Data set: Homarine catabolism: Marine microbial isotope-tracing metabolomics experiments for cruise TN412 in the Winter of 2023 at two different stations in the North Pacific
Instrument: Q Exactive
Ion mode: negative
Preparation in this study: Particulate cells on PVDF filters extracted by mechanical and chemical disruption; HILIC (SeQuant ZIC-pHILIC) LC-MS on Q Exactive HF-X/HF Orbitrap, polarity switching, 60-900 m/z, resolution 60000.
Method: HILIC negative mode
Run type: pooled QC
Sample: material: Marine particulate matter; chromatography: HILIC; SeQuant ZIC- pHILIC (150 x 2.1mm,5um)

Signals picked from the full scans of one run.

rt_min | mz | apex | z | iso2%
13.03 | 133.026 | 7.5e4 | - | -
13.05 | 154.011 | 2.3e5 | - | -
13.05 | 161.045 | 1.1e5 | - | -
13.05 | 341.109 | 6.8e4 | - | -
13.05 | 177.040 | 2.7e4 | - | -
13.06 | 61.010 | 3.5e4 | - | -
13.08 | 135.970 | 3.2e4 | - | -
13.09 | 106.040 | 1.6e5 | - | -
13.09 | 113.023 | 2.2e4 | - | -
13.13 | 124.087 | 2.2e4 | - | -
13.14 | 214.081 | 1.7e5 | - | -
13.14 | 74.024 | 4.5e4 | - | -
13.14 | 246.930 | 3.7e4 | - | -
13.14 | 268.925 | 2.5e4 | - | -
13.16 | 191.056 | 3.9e4 | - | -
13.16 | 80.974 | 3.7e4 | - | -
13.17 | 256.236 | 4.5e4 | - | -
13.20 | 204.913 | 8.1e4 | - | -
13.22 | 288.887 | 3.2e4 | - | -
13.22 | 226.936 | 2.7e4 | - | -
13.24 | 272.019 | 4.3e4 | - | -
13.25 | 91.029 | 8.0e4 | - | -
13.25 | 109.040 | 5.5e4 | - | -
13.25 | 71.013 | 4.3e4 | - | -
13.27 | 61.017 | 1.1e5 | - | -
13.27 | 61.027 | 7.8e4 | - | -
13.27 | 146.965 | 7.2e4 | - | -
13.27 | 328.925 | 3.7e4 | - | -
13.28 | 188.939 | 2.6e5 | - | -
13.28 | 171.006 | 7.4e4 | - | -
13.30 | 284.268 | 3.1e4 | - | -
13.30 | 215.010 | 2.9e4 | - | -
13.33 | 214.082 | 1.9e5 | - | -
13.33 | 63.999 | 7.0e4 | - | -
13.33 | 146.024 | 5.6e4 | - | -
13.33 | 196.935 | 3.6e4 | - | -
13.33 | 192.988 | 2.3e4 | - | -
13.35 | 168.049 | 3.3e4 | - | -
13.36 | 159.029 | 6.9e4 | - | -
13.36 | 99.008 | 3.1e4 | - | -
